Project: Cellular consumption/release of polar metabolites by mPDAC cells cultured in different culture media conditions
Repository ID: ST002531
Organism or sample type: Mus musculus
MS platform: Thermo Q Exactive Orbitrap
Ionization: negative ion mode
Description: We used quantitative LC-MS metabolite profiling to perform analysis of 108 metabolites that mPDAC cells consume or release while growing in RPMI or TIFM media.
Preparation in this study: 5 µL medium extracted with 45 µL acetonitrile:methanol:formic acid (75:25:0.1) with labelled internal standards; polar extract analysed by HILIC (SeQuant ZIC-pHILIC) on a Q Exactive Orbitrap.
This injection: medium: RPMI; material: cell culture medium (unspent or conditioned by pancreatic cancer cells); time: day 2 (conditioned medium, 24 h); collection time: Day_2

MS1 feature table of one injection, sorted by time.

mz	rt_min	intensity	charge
489.070	15.58	2.0e4	-
128.036	15.60	1.8e5	-
299.916	15.60	2.2e4	-
94.994	15.64	1.8e5	-
78.919	15.66	4.5e4	-
134.962	15.66	1.9e4	-
424.015	15.70	3.0e4	-
638.036	15.70	2.8e4	-
315.851	15.72	1.9e4	-
865.178	15.74	2.3e4	-
151.064	15.74	2.0e4	-
360.891	15.78	2.2e4	-
104.004	15.82	4.1e4	-
474.846	15.82	2.1e4	-
238.894	15.84	2.2e5	-
94.994	15.84	1.8e5	-
115.922	15.84	2.6e4	-
564.860	15.84	2.0e4	-
865.165	15.84	1.9e4	-
260.876	15.86	4.5e4	-
172.967	15.86	3.5e4	-
337.901	15.86	1.9e4	-
523.377	15.88	2.1e4	-
94.978	15.90	9.9e4	-
115.005	15.92	4.0e4	-
224.918	15.92	2.6e4	-
318.861	15.94	4.5e4	-
423.973	15.94	2.7e4	-
563.861	15.94	1.9e4	-
159.510	15.96	3.8e4	-
329.927	15.96	2.1e4	-
638.026	15.99	2.8e4	-
865.181	16.03	2.0e4	-
362.061	16.05	2.2e4	-
662.408	16.07	2.1e4	-
553.817	16.07	2.0e4	-
172.967	16.09	4.0e4	-
115.004	16.11	3.4e4	-
154.089	16.11	2.0e4	-
116.026	16.11	1.9e4	-
94.978	16.13	9.4e4	-
865.166	16.13	2.3e4	-
371.871	16.15	2.0e4	-
523.375	16.15	1.9e4	-
137.025	16.19	2.4e4	-
194.916	16.19	1.9e4	-
103.005	16.19	1.9e4	-
172.967	16.21	4.4e4	-
132.031	16.21	2.3e4	-
314.933	16.21	1.9e4	-
423.935	16.23	1.9e4	-
237.873	16.25	4.1e4	-
94.994	16.27	2.1e5	-
94.973	16.35	5.9e4	-
138.021	16.37	2.1e4	-
638.035	16.39	2.9e4	-
94.994	16.41	2.1e5	-
